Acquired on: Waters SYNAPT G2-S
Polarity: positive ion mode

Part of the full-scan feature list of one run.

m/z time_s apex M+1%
238.075 289 5.7e2 -
222.111 289 4.0e2 -
298.107 290 4.4e2 -
362.007 290 4.3e2 -
233.081 291 3.9e2 -
374.254 292 8.0e3 22
123.045 292 2.7e3 -
339.053 292 1.1e3 19
149.060 292 1.1e3 -
267.157 292 1.0e3 -
367.023 292 7.2e2 -
102.014 292 6.7e2 -
325.060 292 5.4e2 -
393.021 292 3.7e2 -
144.992 293 9.2e2 -
289.104 293 3.7e2 -
799.171 294 7.9e2 -
362.164 294 3.8e2 -
226.054 295 1.1e3 -
116.976 295 7.6e2 -
289.109 295 4.3e2 -
361.005 296 2.7e3 -
475.123 296 9.0e2 -
286.202 296 6.2e2 -
344.155 296 5.6e2 -
436.002 296 3.8e2 -
299.092 297 6.5e2 -
417.156 299 2.2e3 -
164.108 299 9.3e2 -
473.232 299 8.0e2 -
233.120 299 4.8e2 -
463.184 300 2.5e3 31
441.203 300 9.5e2 26
103.009 300 5.3e2 -
107.050 301 8.5e2 -
194.118 301 7.6e2 -
150.092 301 6.5e2 -
251.162 302 1.3e3 -
411.162 302 7.7e2 -
125.987 302 6.0e2 -
153.055 302 4.2e2 -
191.107 302 3.9e2 -
440.249 303 2.2e3 -
445.203 303 2.0e3 29
295.102 303 9.3e2 -
230.118 303 8.8e2 -
252.100 303 4.2e2 -
171.150 303 4.0e2 -
298.108 303 3.7e2 -
222.111 303 3.5e2 -
200.128 304 3.1e3 17
243.102 304 2.5e3 20
265.084 304 8.9e2 -
125.097 304 5.7e2 -
362.010 304 4.8e2 -
382.996 304 4.4e2 -
252.123 304 3.7e2 -
421.038 305 1.1e3 -
209.117 305 1.0e3 -
133.065 305 8.1e2 -
267.156 306 9.6e2 -
396.238 308 2.5e3 -
241.075 311 1.5e3 -
285.076 316 6.7e3 -
241.075 322 2.5e3 -
463.184 329 8.3e3 -
351.017 329 3.1e3 -
344.153 331 3.4e3 -
1007.597 332 4.9e3 -
1007.429 332 3.1e3 -
1007.765 332 2.7e3 -
177.164 334 3.4e3 -
235.133 334 1.9e3 -
301.071 337 3.8e3 -
279.093 338 1.1e3 -
344.152 342 8.5e3 -
266.137 343 4.4e3 -
236.168 343 9.4e2 -
221.154 344 1.4e3 -
1096.544 350 8.4e3 -
1096.655 350 8.2e3 -
933.614 350 8.1e3 -
1035.961 351 7.8e3 -
1036.261 351 7.6e3 -
981.380 351 7.1e3 -
1096.954 351 7.1e3 -
1096.594 351 7.0e3 80
935.113 351 6.8e3 -
1035.902 351 6.3e3 -
1097.197 351 6.1e3 -
1105.370 351 5.3e3 -
982.805 352 7.4e3 -
1172.515 352 6.4e3 -
1103.429 352 5.5e3 -
1107.841 352 5.1e3 -
891.154 353 8.4e3 86
1099.237 353 7.2e3 -
982.855 353 6.9e3 71
1176.393 353 5.9e3 -
1037.902 353 5.9e3 201
935.162 353 5.9e3 -
1045.798 353 5.8e3 -
1107.313 353 5.8e3 -
1098.657 353 5.7e3 -
1046.628 353 5.7e3 -
934.916 353 5.3e3 -
1109.022 353 4.9e3 -
1107.135 353 4.8e3 -
1177.522 353 4.0e3 -
983.958 354 8.4e3 -
984.010 354 8.3e3 -
1099.139 354 7.9e3 105
936.916 354 7.5e3 -
1167.328 354 7.4e3 96
890.918 354 6.6e3 133
1103.544 354 6.2e3 -
1098.777 354 6.1e3 -
1098.953 354 5.8e3 -
1106.485 354 5.5e3 -
1167.148 354 5.5e3 -
982.915 354 5.2e3 -
1177.205 354 5.0e3 -
983.218 354 4.7e3 -
983.804 355 8.4e3 -
984.167 355 7.8e3 204
1168.140 355 6.8e3 -
1037.629 355 6.5e3 -
1037.965 355 6.0e3 139
1172.454 355 5.8e3 -
1107.431 355 5.6e3 -
1176.328 355 4.7e3 -
1037.400 357 8.4e3 -
1171.140 357 8.4e3 -
1098.485 357 7.6e3 -
1102.372 357 7.1e3 -
1171.268 357 6.8e3 -
1099.360 357 6.1e3 -
1110.784 357 4.9e3 -
1036.680 368 7.8e3 -
1036.902 369 7.8e3 -
1100.776 373 3.2e3 -
933.160 373 1.6e3 -
1039.338 374 8.5e3 247
1050.353 374 8.1e3 -
1097.600 374 4.1e3 -
1181.643 375 7.4e3 -
1039.624 375 7.3e3 -
1040.180 375 5.9e3 -
984.799 375 2.9e3 -
351.215 377 2.2e3 -
1050.516 377 1.8e3 -
1170.142 378 6.7e3 -
1170.757 378 6.4e3 -
1112.482 378 5.6e3 -
1101.955 378 4.2e3 -
982.379 378 2.5e3 -
1101.132 379 7.0e3 -
1100.904 379 6.5e3 -
1100.954 380 1.4e3 -
982.221 381 6.6e3 -
985.482 381 5.7e3 -
462.267 381 4.8e3 -
984.902 381 3.2e3 -
480.277 381 2.3e3 -
1036.953 381 1.9e3 -
1097.909 381 1.6e3 -
1040.792 382 1.8e3 -
1100.417 383 2.0e3 -
1100.847 383 1.4e3 -
1039.276 384 4.7e3 -
237.149 384 4.6e3 -
1168.948 384 1.7e3 -
982.325 384 1.6e3 -
1170.765 385 6.9e3 -
1169.636 385 5.9e3 -
985.696 385 5.4e3 -
1101.071 385 1.5e3 -
1169.753 386 6.9e3 284
1182.148 386 6.7e3 -
1181.765 386 6.4e3 -
1166.139 386 5.5e3 -
1039.567 387 3.6e3 -
1097.894 387 2.6e3 -
984.854 387 1.8e3 -
1098.065 387 1.7e3 -
1040.286 389 7.4e3 -
1101.675 389 2.2e3 -
1097.424 389 1.8e3 -
1181.580 389 1.1e3 -
1112.134 390 6.0e3 -
1112.369 390 5.7e3 -
1050.795 390 5.4e3 -
936.306 390 1.7e3 -
1099.724 390 9.5e2 -
1036.790 391 7.3e3 -
985.746 392 1.7e3 -
1165.955 392 1.3e3 -
982.065 392 1.2e3 -
1169.205 393 8.1e3 -
1112.549 393 7.7e3 -
